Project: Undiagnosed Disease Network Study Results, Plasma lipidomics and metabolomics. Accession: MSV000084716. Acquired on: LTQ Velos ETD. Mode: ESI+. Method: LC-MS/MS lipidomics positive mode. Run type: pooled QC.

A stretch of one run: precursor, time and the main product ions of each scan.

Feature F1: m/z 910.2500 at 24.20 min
n	m/e	int
1	281.0911	7
2	283.0671	8
3	340.9941	10
4	342.0087	10
5	343.0291	15
6	355.0965	29
7	356.0886	29
8	357.0944	44
9	358.0774	14
10	359.0951	14
11	429.1274	41
12	430.1368	40
13	431.1089	100
14	432.1006	41
15	433.0969	37
16	505.1132	8
17	507.2038	5
18	893.2714	17

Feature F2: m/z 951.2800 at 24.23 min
n	m/e	int
1	548.4960	15
2	585.4920	11
3	599.4244	11
4	604.3823	15
5	621.5469	13
6	635.6533	13
7	735.6392	21
8	768.7687	18
9	837.8320	13
10	838.8184	36
11	857.7366	14
12	863.1419	11
13	872.2647	14
14	890.8287	17
15	891.7910	12
16	892.6279	16
17	893.8027	31
18	933.5147	100

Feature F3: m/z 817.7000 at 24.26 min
n	m/e	int
1	184.0806	100
2	185.0736	24
3	186.0953	9
4	798.9009	3
5	799.7800	29

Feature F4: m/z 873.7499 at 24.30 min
n	m/e	int
1	617.4623	5
2	631.4622	4
3	635.5336	16
4	688.9250	5
5	690.0156	9
6	690.6979	15
7	717.9879	5
8	813.6355	6
9	814.6493	12
10	815.7868	7
11	837.8044	21
12	838.8708	10
13	843.6442	4
14	844.7119	11
15	854.4559	9
16	855.7034	50
17	856.4464	20
18	873.7453	100

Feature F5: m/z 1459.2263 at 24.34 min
n	m/e	int
1	1160.1532	7
2	1234.1249	17
3	1247.2263	6
4	1248.2024	24
5	1262.3624	10
6	1321.3563	13
7	1322.2174	50
8	1334.7318	5
9	1336.1006	100
10	1351.0970	6
11	1352.2340	30
12	1409.6044	15
13	1410.2795	55
14	1424.2921	12
15	1425.5634	6
16	1426.2468	14
17	1441.6423	6
18	1442.3735	10

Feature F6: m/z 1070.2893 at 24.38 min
n	m/e	int
1	237.0695	100
2	238.0719	31
3	281.0501	7
4	311.0796	21
5	312.1036	9
6	355.0866	27
7	356.0777	8
8	371.1436	12
9	385.1564	8
10	429.0994	13
11	430.1269	9
12	445.1006	8
13	503.0807	8
14	504.1456	12
15	607.2379	7
16	608.2917	9
17	682.2413	9
18	1038.4242	17

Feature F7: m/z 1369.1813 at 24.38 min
n	m/e	int
1	1248.3090	3
2	1249.2744	18
3	1336.6368	19
4	1337.4053	100
5	1352.0797	2
6	1353.2319	11

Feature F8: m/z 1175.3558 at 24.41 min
n	m/e	int
1	94.9532	3
2	132.8288	3
3	148.8925	4
4	160.8180	4
5	163.0607	5
6	208.8273	4
7	223.0633	11
8	237.0788	100
9	238.0795	21
10	277.7886	3
11	283.8932	4
12	311.0956	5
13	324.9821	3
14	522.0638	4
15	534.5687	4
16	580.7297	6
17	941.0274	4
18	1170.2028	4

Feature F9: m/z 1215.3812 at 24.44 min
n	m/e	int
1	781.7714	69
2	789.5683	37
3	808.8064	60
4	820.6566	34
5	834.8279	49
6	837.8722	76
7	838.8613	87
8	875.0574	33
9	899.8192	65
10	915.8601	33
11	966.3090	57
12	1104.7457	46
13	1128.2550	51
14	1143.2184	35
15	1155.9315	100
16	1180.1667	62
17	1198.0928	36
18	1199.0458	66

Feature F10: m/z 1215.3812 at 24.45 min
n	m/e	int
1	353.1322	46
2	513.0602	31
3	632.7790	39
4	833.4694	42
5	834.6571	84
6	837.8191	76
7	870.9698	32
8	884.8290	37
9	912.8544	86
10	965.0067	30
11	999.8694	39
12	1155.9078	56
13	1158.2113	37
14	1169.2534	42
15	1177.7585	36
16	1180.0707	33
17	1196.8176	34
18	1197.6517	100

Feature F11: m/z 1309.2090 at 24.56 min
n	m/e	int
1	1101.1954	5
2	1115.2578	5
3	1188.6290	9
4	1189.3040	28
5	1203.3799	2
6	1275.7369	3
7	1277.2240	100
8	1292.7886	10
9	1293.3896	20

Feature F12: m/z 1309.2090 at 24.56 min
n	m/e	int
1	1100.2607	7
2	1113.4938	2
3	1114.2222	5
4	1187.6531	14
5	1188.3596	31
6	1202.3927	3
7	1276.1484	100
8	1291.6285	7
9	1292.2926	25

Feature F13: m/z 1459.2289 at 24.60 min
n	m/e	int
1	608.9044	19
2	1027.1749	21
3	1086.6381	22
4	1126.1376	34
5	1235.4222	23
6	1249.2893	49
7	1322.4899	32
8	1323.4078	100
9	1336.2262	54
10	1337.2635	58
11	1341.3457	22
12	1372.3031	29
13	1400.6195	27
14	1401.4685	24
15	1408.2266	27
16	1411.0148	43
17	1425.2996	76
18	1443.3132	23

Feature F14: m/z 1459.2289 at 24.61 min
n	m/e	int
1	1160.1012	7
2	1234.1807	18
3	1248.1777	29
4	1262.0830	7
5	1321.2556	9
6	1322.2482	37
7	1334.9432	13
8	1336.2084	100
9	1336.9542	7
10	1351.3649	11
11	1352.2416	43
12	1410.1772	46
13	1423.5511	9
14	1424.2919	32
15	1425.6166	5
16	1426.3989	9
17	1441.3003	4
18	1442.2365	12

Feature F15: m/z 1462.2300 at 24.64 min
n	m/e	int
1	815.0621	22
2	839.9684	20
3	1061.0189	23
4	1089.1405	28
5	1142.1838	17
6	1236.4365	24
7	1250.1530	26
8	1251.3214	100
9	1325.1982	96
10	1339.3326	79
11	1343.9814	27
12	1355.3772	16
13	1399.9918	31
14	1402.2008	17
15	1404.1536	21
16	1416.2164	32
17	1427.3143	73
18	1445.1088	47

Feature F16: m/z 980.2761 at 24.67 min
n	m/e	int
1	147.0656	15
2	149.0448	82
3	167.0553	13
4	207.0322	13
5	221.0844	92
6	225.0428	67
7	239.0948	37
8	266.9987	11
9	281.0508	100
10	285.0093	36
11	299.0615	85
12	341.0177	93
13	344.9765	19
14	355.0698	97
15	359.0282	84
16	400.9844	17
17	415.0364	52
18	429.0885	26

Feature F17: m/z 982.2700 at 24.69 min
n	m/e	int
1	149.0448	100
2	221.0841	96
3	225.0427	73
4	239.0946	39
5	281.0507	84
6	283.0476	27
7	285.0095	30
8	299.0614	85
9	300.0615	28
10	341.0174	69
11	342.0175	27
12	343.0159	34
13	355.0696	82
14	356.0699	36
15	357.0676	34
16	359.0278	63
17	360.0286	27
18	415.0360	39

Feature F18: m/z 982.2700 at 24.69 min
n	m/e	int
1	267.0117	10
2	281.0852	68
3	282.0607	27
4	283.0584	22
5	299.0309	22
6	341.0499	30
7	342.0754	11
8	342.9942	14
9	355.0801	58
10	356.1239	26
11	357.1141	27
12	429.1310	100
13	430.1383	54
14	431.1362	70
15	503.1736	66
16	504.1711	51
17	505.1544	77
18	965.2962	22

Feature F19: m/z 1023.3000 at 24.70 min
n	m/e	int
1	376.3549	40
2	502.4180	35
3	633.4143	38
4	686.6583	51
5	690.7318	38
6	758.7209	42
7	851.1198	37
8	870.1185	53
9	872.3067	54
10	893.2812	74
11	963.7255	61
12	964.7788	57
13	965.9828	82
14	974.9466	37
15	1005.1199	56
16	1006.1816	63
17	1010.0248	57
18	1017.5216	100

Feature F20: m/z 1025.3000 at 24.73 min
n	m/e	int
1	451.2285	26
2	669.7683	28
3	723.3896	32
4	737.5335	33
5	798.8899	39
6	835.5756	26
7	839.0555	32
8	851.8683	32
9	904.7072	22
10	906.7129	36
11	936.7196	47
12	965.8378	60
13	966.8549	56
14	979.2629	29
15	980.8878	29
16	989.6749	44
17	1006.9170	60
18	1007.8605	100

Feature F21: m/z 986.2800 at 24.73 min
n	m/e	int
1	281.0313	48
2	282.0281	48
3	283.0826	79
4	284.0685	34
5	343.0436	31
6	357.0829	62
7	358.0919	41
8	359.0597	37
9	429.1166	34
10	430.1097	49
11	431.0946	100
12	432.1177	93
13	433.1284	85
14	505.1476	82
15	506.1425	88
16	507.1644	97
17	508.1780	35
18	969.1401	43

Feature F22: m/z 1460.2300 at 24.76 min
n	m/e	int
1	605.4207	26
2	1100.3398	36
3	1159.3429	32
4	1173.8595	25
5	1205.9448	31
6	1234.0249	48
7	1323.3032	62
8	1336.5958	68
9	1337.3782	100
10	1353.2802	27
11	1388.4777	29
12	1396.7922	41
13	1399.9065	42
14	1400.9292	39
15	1411.1827	45
16	1425.4226	70
17	1427.5095	58
18	1443.2379	35

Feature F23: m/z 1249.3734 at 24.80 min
n	m/e	int
1	149.0444	3
2	163.0606	5
3	207.0685	4
4	221.0850	2
5	223.0630	11
6	225.0433	3
7	237.0789	100
8	238.0794	23
9	239.0757	12
10	311.0974	5
11	313.0911	2

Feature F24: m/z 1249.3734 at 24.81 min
n	m/e	int
1	149.0451	3
2	163.0606	4
3	207.0311	2
4	207.0690	3
5	223.0635	13
6	225.0418	4
7	237.0788	100
8	238.0795	17
9	281.0490	3
10	311.0981	5

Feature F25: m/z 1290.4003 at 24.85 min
n	m/e	int
1	591.3925	64
2	878.9968	62
3	883.4692	64
4	913.7559	39
5	929.5922	37
6	930.9323	100
7	949.8099	52
8	1077.6155	62
9	1107.9320	37
10	1167.0092	47
11	1199.8116	38
12	1213.0717	50
13	1228.8240	75
14	1233.5348	51
15	1238.5363	37
16	1252.9014	33
17	1254.5500	38
18	1273.0192	46

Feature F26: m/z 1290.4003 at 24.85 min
n	m/e	int
1	616.4927	41
2	619.6210	31
3	647.8299	36
4	846.9996	30
5	849.9546	66
6	908.8549	38
7	925.6742	35
8	929.7626	39
9	1001.3043	40
10	1026.1793	56
11	1138.0314	30
12	1206.1450	59
13	1222.8937	46
14	1237.1522	43
15	1245.4047	66
16	1253.1991	38
17	1255.1095	55
18	1272.2332	100

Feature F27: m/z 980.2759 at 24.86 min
n	m/e	int
1	147.0648	16
2	149.0448	78
3	167.0554	15
4	207.0315	10
5	221.0843	94
6	225.0428	62
7	239.0941	31
8	281.0506	96
9	285.0093	40
10	299.0611	85
11	326.9618	9
12	341.0173	86
13	344.9751	24
14	355.0694	100
15	359.0277	76
16	400.9885	9
17	415.0362	49
18	429.0886	24

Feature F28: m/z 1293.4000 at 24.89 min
n	m/e	int
1	693.3311	47
2	877.1754	36
3	892.6633	39
4	898.9413	46
5	1054.1039	35
6	1092.9288	59
7	1173.1805	53
8	1205.0267	41
9	1208.0457	44
10	1209.0175	50
11	1218.8868	45
12	1233.0717	38
13	1234.2780	54
14	1235.3535	91
15	1237.1071	76
16	1244.2712	65
17	1275.0781	43
18	1275.8943	100

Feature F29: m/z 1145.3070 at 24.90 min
n	m/e	int
1	139.9099	5
2	149.0421	5
3	223.0635	8
4	237.0789	100
5	238.0780	20
6	239.0750	11
7	355.0706	6
8	465.1361	5
9	488.8084	4
10	616.0139	4
11	661.0659	4
12	765.2094	5
13	981.8287	6
14	1057.8563	7

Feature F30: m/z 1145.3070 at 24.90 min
n	m/e	int
1	237.0967	100
2	238.1883	35
3	239.1328	24
4	281.0677	19
5	311.2200	43
6	312.1408	17
7	355.1709	40
8	385.2681	15
9	429.1375	36
10	430.2173	17
11	431.2896	17
12	445.1662	21
13	504.8321	25
14	607.3410	13
15	608.3367	17
16	1058.2626	24
17	1086.0488	19
18	1113.5198	32

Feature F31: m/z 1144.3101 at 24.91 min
n	m/e	int
1	237.0963	100
2	311.1343	34
3	341.1454	14
4	355.0356	59
5	371.2967	19
6	385.2546	20
7	429.0826	29
8	445.1953	14
9	459.1512	18
10	503.2039	15
11	607.3007	21
12	681.5015	10
13	755.3849	9
14	1070.1532	10
15	1084.1836	18
16	1085.0361	11
17	1111.4844	19
18	1126.0457	23

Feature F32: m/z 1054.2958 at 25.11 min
n	m/e	int
1	149.0446	80
2	221.0840	90
3	222.0841	20
4	225.0426	59
5	239.0942	36
6	281.0504	72
7	282.0511	24
8	285.0091	43
9	299.0612	68
10	300.0621	23
11	341.0171	48
12	342.0173	26
13	355.0696	100
14	356.0696	46
15	359.0278	46
16	360.0270	21
17	415.0363	30
18	416.0367	17

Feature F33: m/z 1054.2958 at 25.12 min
n	m/e	int
1	147.0654	9
2	149.0446	61
3	167.0550	10
4	207.0320	11
5	221.0840	78
6	225.0426	50
7	239.0944	28
8	266.9986	12
9	281.0505	71
10	285.0089	37
11	299.0611	62
12	341.0173	47
13	344.9757	14
14	355.0692	100
15	359.0277	49
16	400.9838	18
17	415.0359	32
18	429.0873	11

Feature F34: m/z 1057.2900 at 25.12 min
n	m/e	int
1	149.0446	84
2	221.0842	100
3	222.0848	30
4	225.0424	60
5	239.0944	36
6	281.0506	75
7	282.0504	31
8	283.0482	27
9	285.0090	40
10	299.0612	76
11	300.0614	28
12	341.0178	41
13	342.0169	27
14	355.0693	69
15	356.0700	58
16	357.0661	45
17	359.0270	37
18	360.0284	28

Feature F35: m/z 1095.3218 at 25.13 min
n	m/e	int
1	319.2932	29
2	667.7014	24
3	721.6036	28
4	786.6651	31
5	787.8546	43
6	788.8031	20
7	803.3957	61
8	814.7866	22
9	839.6562	48
10	901.0126	22
11	934.9454	19
12	999.8654	35
13	1011.8709	31
14	1036.0992	80
15	1037.0907	26
16	1061.6962	21
17	1078.2319	100
18	1079.0538	56

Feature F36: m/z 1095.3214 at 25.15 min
n	m/e	int
1	445.5118	34
2	487.3448	39
3	494.2628	36
4	588.5302	32
5	639.6192	40
6	689.5098	32
7	737.7783	30
8	780.6434	28
9	787.6858	26
10	893.7855	30
11	935.6205	30
12	1036.0591	100
13	1076.2289	29
14	1076.8894	35
15	1077.7933	71
16	1086.8759	28
17	1088.7228	33
18	1090.7004	57

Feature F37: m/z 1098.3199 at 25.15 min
n	m/e	int
1	429.3496	37
2	539.2762	67
3	635.4363	37
4	668.5968	44
5	806.7123	50
6	809.7157	54
7	851.6136	37
8	1008.5178	60
9	1013.5238	53
10	1021.6505	39
11	1033.2865	59
12	1038.8734	62
13	1041.0605	81
14	1051.8842	50
15	1054.2190	53
16	1062.6433	83
17	1080.3413	100
18	1084.0765	61

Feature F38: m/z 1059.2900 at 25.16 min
n	m/e	int
1	269.0181	14
2	281.0614	29
3	282.1276	23
4	283.0875	32
5	355.1031	60
6	356.1399	64
7	357.1230	100
8	358.1016	48
9	359.0810	21
10	429.0997	25
11	430.1452	30
12	431.1358	42
13	432.1545	30
14	504.1714	23
15	505.1745	35
16	506.1846	36
17	507.1906	18
18	1042.2113	37

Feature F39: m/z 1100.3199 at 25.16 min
n	m/e	int
1	281.1166	52
2	355.2388	100
3	432.2945	36
4	499.4221	35
5	538.5767	33
6	748.7641	51
7	839.9370	37
8	856.1113	35
9	858.8146	53
10	865.9094	36
11	983.3874	49
12	998.0939	45
13	1012.1432	65
14	1015.0404	34
15	1041.1243	92
16	1074.0885	33
17	1082.3281	45
18	1091.1855	38

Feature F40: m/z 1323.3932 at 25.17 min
n	m/e	int
1	149.0442	5
2	163.0604	4
3	207.0702	5
4	223.0633	10
5	224.0632	4
6	225.0437	3
7	237.0789	100
8	238.0799	18
9	239.0757	10
10	281.0495	4
11	311.0963	5
12	511.1324	2
13	620.8682	2
14	626.4282	3
15	655.8679	2
16	734.7319	2
17	838.8777	2
18	1180.7819	2

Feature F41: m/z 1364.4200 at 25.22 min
n	m/e	int
1	568.4382	29
2	757.0736	15
3	774.8210	11
4	808.8258	11
5	867.0370	15
6	912.2166	12
7	1038.9696	10
8	1047.1173	17
9	1257.8888	21
10	1263.8142	29
11	1302.9956	19
12	1304.0780	27
13	1311.5013	11
14	1316.1525	23
15	1320.3113	26
16	1321.0084	24
17	1325.6366	14
18	1346.1471	100

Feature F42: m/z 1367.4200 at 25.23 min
n	m/e	int
1	790.0403	33
2	922.4630	32
3	1000.9084	32
4	1030.4276	22
5	1055.7156	29
6	1116.1644	45
7	1140.6901	21
8	1268.1051	26
9	1279.0042	100
10	1280.1482	25
11	1282.2335	33
12	1282.9622	23
13	1303.5673	34
14	1304.8297	42
15	1307.6725	63
16	1309.5181	31
17	1342.2104	35
18	1349.3843	32

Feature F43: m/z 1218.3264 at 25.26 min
n	m/e	int
1	281.1210	35
2	311.1555	68
3	341.0223	32
4	342.1368	33
5	355.1386	100
6	356.0504	58
7	371.2138	42
8	429.1089	83
9	430.1365	38
10	460.3401	22
11	503.2335	71
12	607.3055	47
13	608.2181	27
14	681.3535	25
15	682.4123	42
16	829.5464	34
17	1186.3044	58
18	1201.0781	33

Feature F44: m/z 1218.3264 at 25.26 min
n	m/e	int
1	92.0709	3
2	117.9506	3
3	146.0604	3
4	149.0438	4
5	157.1350	3
6	215.0078	4
7	223.0626	11
8	225.0441	4
9	237.0789	100
10	264.2218	3
11	341.0180	4
12	355.0730	6
13	426.3290	3
14	448.7578	3
15	555.5463	4
16	623.6016	4
17	874.1974	3
18	1110.8058	4

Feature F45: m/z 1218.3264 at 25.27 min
n	m/e	int
1	281.0469	23
2	311.1208	61
3	341.0144	30
4	355.0793	73
5	371.1359	25
6	385.1636	20
7	429.0200	100
8	445.1628	33
9	459.1339	23
10	503.1096	67
11	533.2453	18
12	607.1320	29
13	681.1976	19
14	755.2668	26
15	829.3560	23
16	1185.2480	47
17	1200.1416	24
18	1201.1760	18

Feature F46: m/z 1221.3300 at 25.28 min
n	m/e	int
1	281.0300	30
2	311.1007	47
3	312.1678	38
4	340.9914	26
5	355.2518	69
6	429.0731	31
7	430.1359	51
8	431.1170	29
9	684.3071	30
10	832.3292	32
11	1133.0690	39
12	1162.5391	32
13	1169.9049	30
14	1176.5148	23
15	1177.3724	23
16	1188.3767	100
17	1202.8940	25
18	1203.6337	24

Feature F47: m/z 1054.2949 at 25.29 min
n	m/e	int
1	147.0651	11
2	149.0447	67
3	184.0731	15
4	221.0841	78
5	225.0427	51
6	239.0948	32
7	266.9992	12
8	281.0506	76
9	285.0093	37
10	299.0614	69
11	341.0173	58
12	344.9760	14
13	355.0695	100
14	359.0278	48
15	400.9845	18
16	415.0364	30
17	418.9946	11
18	429.0878	13

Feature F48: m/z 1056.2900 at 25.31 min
n	m/e	int
1	267.0685	11
2	281.0785	32
3	282.2072	12
4	283.1617	14
5	299.1689	14
6	341.1616	12
7	343.1019	8
8	355.1277	100
9	356.1116	40
10	357.1549	47
11	429.1328	38
12	430.1561	22
13	431.1855	33
14	503.1315	38
15	504.2810	17
16	505.1675	36
17	1038.1379	14
18	1039.3088	26

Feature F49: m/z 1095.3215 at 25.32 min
n	m/e	int
1	761.7664	19
2	783.7466	13
3	895.9378	19
4	935.9776	13
5	994.1013	15
6	1007.7831	16
7	1011.5956	15
8	1022.2965	24
9	1034.0172	13
10	1036.2063	41
11	1036.8524	46
12	1037.9054	39
13	1038.9380	19
14	1051.9012	18
15	1060.2054	15
16	1078.0098	100
17	1079.0353	88
18	1079.9872	23

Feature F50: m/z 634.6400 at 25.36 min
n	m/e	int
1	252.2688	11
2	253.2721	13
3	254.2755	3
4	264.2686	83
5	265.2718	100
6	266.2750	25
7	282.2791	21
8	283.2826	25
9	284.2847	6
10	368.3885	7
11	369.3919	4
12	615.6266	4
13	616.6368	13
14	634.6439	5

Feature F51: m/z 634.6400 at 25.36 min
n	m/e	int
1	265.3289	44
2	266.3091	8
3	283.3483	5
4	603.7034	15
5	604.6976	6
6	615.1890	5
7	615.8444	100
8	616.6688	32

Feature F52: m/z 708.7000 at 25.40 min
n	m/e	int
1	311.3341	6
2	410.3707	6
3	439.7011	6
4	523.6735	6
5	579.4221	6
6	632.7523	39
7	647.5526	6
8	648.5803	17
9	649.5275	12
10	650.7181	100
11	653.3506	6
12	662.7543	12
13	663.5909	71
14	672.6710	11
15	673.6765	10
16	690.0946	26
17	690.7997	77
18	691.6570	42

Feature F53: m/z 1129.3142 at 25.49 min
n	m/e	int
1	149.0447	92
2	221.0842	100
3	225.0427	75
4	239.0946	40
5	281.0506	77
6	282.0510	23
7	285.0091	50
8	299.0614	61
9	300.0616	22
10	341.0174	65
11	342.0178	27
12	343.0161	22
13	355.0696	83
14	356.0704	35
15	357.0674	26
16	359.0279	58
17	360.0281	24
18	361.0258	21

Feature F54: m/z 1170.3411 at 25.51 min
n	m/e	int
1	543.6201	34
2	587.4102	18
3	670.9609	24
4	769.1721	13
5	776.6686	16
6	842.8254	33
7	959.1140	14
8	988.0872	19
9	1012.9167	25
10	1097.0920	15
11	1097.8572	16
12	1109.0492	18
13	1111.2544	81
14	1112.0028	16
15	1127.1239	18
16	1131.1497	15
17	1153.0632	100
18	1154.2556	41

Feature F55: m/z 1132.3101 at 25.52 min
n	m/e	int
1	149.0447	90
2	221.0840	100
3	222.0841	29
4	225.0426	68
5	239.0943	35
6	281.0502	56
7	282.0504	32
8	285.0089	38
9	299.0610	57
10	300.0615	33
11	301.0577	33
12	341.0176	39
13	343.0146	36
14	355.0695	64
15	356.0699	39
16	357.0665	48
17	359.0279	45
18	361.0262	30

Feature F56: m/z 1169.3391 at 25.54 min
n	m/e	int
1	486.5242	55
2	519.2922	66
3	558.7800	50
4	683.3812	67
5	796.6068	51
6	885.1976	81
7	913.5391	83
8	955.1393	56
9	1106.2937	80
10	1109.1063	50
11	1111.1246	45
12	1114.7047	66
13	1123.9597	100
14	1130.6287	58
15	1132.0812	73
16	1132.9606	43
17	1146.0212	46
18	1152.3499	91

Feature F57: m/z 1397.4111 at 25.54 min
n	m/e	int
1	1053.4517	2
2	1126.4098	3
3	1127.4093	9
4	1347.8610	12
5	1348.7705	32
6	1349.4777	100

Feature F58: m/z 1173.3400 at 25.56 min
n	m/e	int
1	545.5663	40
2	627.6574	69
3	919.7957	100
4	921.7930	46
5	945.1441	36
6	997.2299	63
7	1028.5067	80
8	1041.3276	81
9	1069.2753	59
10	1081.7944	47
11	1136.0513	48
12	1137.8788	49
13	1144.8319	57
14	1146.8184	38
15	1156.0306	61
16	1157.2157	49
17	1163.7249	48
18	1171.6064	65

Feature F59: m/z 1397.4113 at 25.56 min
n	m/e	int
1	144.0591	3
2	207.0690	5
3	223.0633	12
4	225.0423	5
5	237.0788	100
6	238.0796	13
7	248.2139	3
8	297.8782	3
9	311.0968	5
10	339.3508	4
11	365.0404	3
12	477.9852	4
13	500.7221	4
14	572.7360	4
15	577.7861	5
16	601.1064	4
17	684.1723	3
18	771.1619	3

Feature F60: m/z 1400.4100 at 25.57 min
n	m/e	int
1	1055.4083	2
2	1127.4072	2
3	1128.4580	4
4	1129.4316	7
5	1337.3424	2
6	1349.7607	11
7	1350.7557	43
8	1351.4131	100

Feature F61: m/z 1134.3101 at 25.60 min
n	m/e	int
1	282.1532	20
2	283.0577	22
3	341.0234	20
4	342.1002	19
5	343.0050	28
6	355.0829	52
7	356.0809	43
8	357.0652	86
9	358.0543	52
10	359.0584	34
11	429.2006	38
12	430.1444	45
13	431.1041	100
14	432.0999	69
15	433.0836	49
16	505.1389	24
17	507.1741	19
18	1117.1823	48

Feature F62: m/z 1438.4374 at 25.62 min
n	m/e	int
1	698.4927	57
2	1101.8572	35
3	1187.1527	57
4	1189.0830	69
5	1201.7734	35
6	1253.5455	37
7	1262.9700	45
8	1284.9639	54
9	1351.3595	47
10	1376.0463	59
11	1377.9478	45
12	1390.9376	55
13	1395.3032	34
14	1403.6277	94
15	1410.6562	43
16	1421.2410	100
17	1422.0498	39
18	1431.3357	67

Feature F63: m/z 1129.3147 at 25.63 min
n	m/e	int
1	149.0447	91
2	221.0840	100
3	225.0428	58
4	239.0942	38
5	281.0503	75
6	282.0516	29
7	283.0469	20
8	285.0094	42
9	299.0613	70
10	300.0617	18
11	341.0174	63
12	342.0158	18
13	355.0689	76
14	356.0684	32
15	357.0660	23
16	359.0277	54
17	360.0280	19
18	361.0261	17

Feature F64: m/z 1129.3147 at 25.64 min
n	m/e	int
1	149.0447	79
2	221.0840	100
3	222.0844	16
4	225.0428	73
5	239.0951	45
6	281.0506	66
7	282.0518	22
8	285.0094	42
9	299.0613	77
10	300.0622	20
11	341.0173	69
12	342.0165	26
13	355.0696	77
14	356.0717	36
15	359.0279	70
16	360.0282	25
17	400.9858	20
18	415.0343	25

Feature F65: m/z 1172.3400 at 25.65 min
n	m/e	int
1	667.6693	80
2	691.5464	51
3	860.1080	72
4	919.6328	45
5	1004.6913	45
6	1041.9724	60
7	1055.4504	43
8	1087.6160	85
9	1109.9484	71
10	1112.0186	51
11	1112.6886	98
12	1115.6594	52
13	1128.0382	59
14	1140.9297	61
15	1142.1440	49
16	1153.8474	65
17	1155.1476	100
18	1167.5803	69

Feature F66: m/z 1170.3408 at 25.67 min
n	m/e	int
1	531.5253	25
2	642.7736	23
3	689.2804	24
4	759.6180	24
5	811.7877	21
6	855.9391	43
7	899.7579	36
8	914.8954	40
9	970.0449	23
10	974.9175	20
11	981.8859	23
12	1111.3079	100
13	1112.0654	38
14	1113.3558	28
15	1126.6661	36
16	1140.0912	41
17	1153.0552	23
18	1154.0273	99

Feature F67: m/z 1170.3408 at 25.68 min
n	m/e	int
1	615.7282	18
2	690.5444	18
3	753.8242	85
4	800.6692	18
5	830.8508	17
6	852.1249	30
7	889.0414	34
8	1070.2640	34
9	1088.9648	20
10	1096.3051	22
11	1110.2417	51
12	1112.4089	36
13	1124.1168	61
14	1126.7876	48
15	1129.1008	29
16	1152.3643	100
17	1153.0955	34
18	1162.2456	33

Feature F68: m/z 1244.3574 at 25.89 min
n	m/e	int
1	635.4478	23
2	692.7758	27
3	984.9541	95
4	1002.0653	62
5	1089.7749	67
6	1112.1022	90
7	1156.2117	22
8	1184.6407	100
9	1186.7941	71
10	1189.8431	52
11	1190.8666	62
12	1193.9036	70
13	1199.3569	23
14	1204.9686	23
15	1206.0194	81
16	1206.6401	54
17	1226.1915	43
18	1227.0480	26

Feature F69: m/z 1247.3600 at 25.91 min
n	m/e	int
1	370.3672	27
2	622.3622	17
3	653.6173	4
4	781.0922	31
5	886.5457	15
6	930.1923	19
7	1203.7411	18
8	1205.6125	38
9	1213.1316	19
10	1216.1239	37
11	1229.9714	19
12	1231.7565	9
13	1234.8628	37
14	1235.7057	21
15	1247.3490	100

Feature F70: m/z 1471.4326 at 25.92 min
n	m/e	int
1	651.4224	4
2	955.3789	4
3	977.4768	3
4	981.8894	8
5	1126.5414	8
6	1199.9244	5
7	1328.9246	5
8	1407.4200	3
9	1408.8375	10
10	1412.1444	7
11	1413.2461	3
12	1414.7333	4
13	1417.6016	4
14	1420.5217	9
15	1421.8431	20
16	1422.4745	100
17	1428.7019	3
18	1453.2754	13

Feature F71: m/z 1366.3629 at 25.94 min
n	m/e	int
1	115.1476	6
2	177.1168	6
3	223.0620	12
4	237.0787	100
5	238.0802	19
6	281.7997	6
7	309.3307	6
8	438.2646	6
9	467.8396	8
10	503.8430	7
11	517.1092	5
12	684.0884	7
13	723.7277	6
14	747.3306	7
15	881.2604	7
16	988.9500	8
17	1265.7468	7

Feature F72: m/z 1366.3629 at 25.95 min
n	m/e	int
1	311.2058	25
2	341.0026	18
3	355.0630	93
4	356.0757	40
5	371.0746	22
6	386.0640	23
7	429.1666	66
8	430.1541	22
9	445.1216	21
10	459.2014	21
11	503.2061	54
12	504.1843	43
13	534.2803	18
14	756.3248	21
15	829.8816	37
16	904.5062	30
17	1333.7930	26
18	1334.5281	100

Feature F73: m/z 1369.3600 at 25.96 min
n	m/e	int
1	311.0877	19
2	312.2303	16
3	341.1014	21
4	355.0201	53
5	356.0777	18
6	371.1472	20
7	429.1481	44
8	430.1164	38
9	431.0289	22
10	432.2842	27
11	445.2237	17
12	503.2037	27
13	504.2643	20
14	1309.0420	23
15	1320.4462	20
16	1335.3700	21
17	1336.3811	100
18	1351.2651	28

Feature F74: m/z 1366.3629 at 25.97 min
n	m/e	int
1	311.1273	44
2	340.9818	29
3	355.0311	100
4	371.1232	40
5	429.1700	93
6	459.2138	29
7	503.1154	83
8	519.1875	22
9	533.2523	21
10	607.3414	35
11	681.2585	29
12	755.2516	21
13	829.4015	24
14	903.3008	25
15	1051.2997	21
16	1333.4158	81
17	1347.9114	27
18	1348.5469	21
